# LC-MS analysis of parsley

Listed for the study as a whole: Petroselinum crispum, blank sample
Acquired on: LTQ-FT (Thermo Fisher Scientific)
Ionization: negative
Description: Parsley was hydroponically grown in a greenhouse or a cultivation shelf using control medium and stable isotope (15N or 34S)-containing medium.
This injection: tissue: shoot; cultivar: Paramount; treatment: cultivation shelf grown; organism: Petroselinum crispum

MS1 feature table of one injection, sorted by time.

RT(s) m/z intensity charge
2297 485.2234 2.2e6 1
2297 769.1980 3.5e5 1
2297 439.2179 3.3e5 1
2301 661.2741 3.9e5 1
2301 767.3338 2.8e5 1
2304 509.2236 3.5e5 1
2308 433.2077 4.9e5 1
2308 327.1082 3.8e5 1
2308 221.0488 2.6e5 -
2308 305.1061 2.1e5 1
2316 377.1814 1.0e6 1
2320 457.1923 8.1e5 1
2320 799.2079 7.1e5 1
2320 499.2034 1.9e5 -
2320 411.1867 1.8e5 -
2327 607.2420 2.1e5 1
2331 893.4034 2.4e5 1
2334 431.1917 3.7e6 1
2334 427.1818 1.4e6 1
2334 883.4176 4.7e5 1
2334 381.1765 3.4e5 1
2334 448.1822 2.1e5 -
2334 691.3005 2.1e5 1
2334 879.4071 2.0e5 1
2336 507.2076 1.4e6 1
2336 531.1352 4.8e5 1
2336 1081.3400 4.3e5 1
2336 1077.3268 2.7e5 1
2339 695.1457 9.1e5 1
2339 651.1561 2.7e5 1
2339 707.3117 2.3e5 1
2343 629.2448 4.7e5 1
2347 523.2023 1.7e5 1
2354 498.1602 2.2e5 1
2357 725.1560 3.6e5 1
2370 433.2076 6.7e5 1
2374 505.1919 3.6e5 1
2378 509.2235 1.5e6 1
2378 427.1818 1.2e6 1
2378 381.1764 3.1e5 1
2378 463.2183 1.8e5 1
2382 569.2082 3.3e5 1
2382 629.2450 2.1e5 1
2386 553.1917 2.1e5 1
2390 497.2236 8.6e5 1
2397 543.1352 4.4e5 1
2397 365.1816 4.1e5 1
2397 447.1504 1.9e5 1
2400 549.1820 6.8e5 1
2404 583.2026 3.5e5 1
2404 461.1673 2.3e5 1
2407 825.3782 1.8e5 1
2411 361.1501 8.3e5 1
2411 433.2078 5.1e5 1
2414 683.2759 4.3e5 1
2414 709.3280 2.2e5 1
2418 781.1467 1.5e6 1
2418 413.1451 1.8e5 1
2421 735.2725 6.1e5 1
2424 627.2501 6.0e5 1
2424 477.1616 4.4e5 1
2426 753.2818 1.1e6 1
2430 643.2450 5.3e6 1
2430 277.1292 8.4e5 1
2430 323.1348 3.4e5 1
2433 733.2198 1.1e6 1
2433 321.1190 5.3e5 -
2433 667.2810 4.9e5 1
2433 411.0934 4.6e5 1
2433 785.3431 3.3e5 1
2435 759.3294 4.3e5 1
2435 497.2240 2.7e5 1
2435 367.1053 2.0e5 1
2439 783.3303 3.4e5 1
2439 483.2079 2.7e5 1
2439 739.3009 1.9e5 1
2442 811.1554 7.1e5 1
2445 737.2837 4.0e5 1
2445 547.2396 3.0e5 1
2445 589.1768 1.8e5 1
2449 461.1666 1.4e6 1
2449 415.1606 3.0e5 1
2456 499.2391 1.0e6 1
2456 501.2172 2.6e5 -
2460 507.2076 1.5e6 1
2460 901.3913 3.8e5 1
2460 893.4238 2.5e5 1
2464 439.1817 1.3e6 1
2464 511.1450 3.2e5 1
2464 785.3416 2.5e5 1
2464 951.3337 1.7e5 -
2468 391.1606 7.0e5 1
2471 337.0926 1.7e5 1
2475 485.2233 3.5e5 1
2475 371.0979 2.0e5 1
2482 569.2234 3.7e5 1
2482 597.2394 3.3e5 1
2482 517.1562 2.0e5 1
2482 523.2182 1.8e5 -
2489 509.2235 6.7e5 1
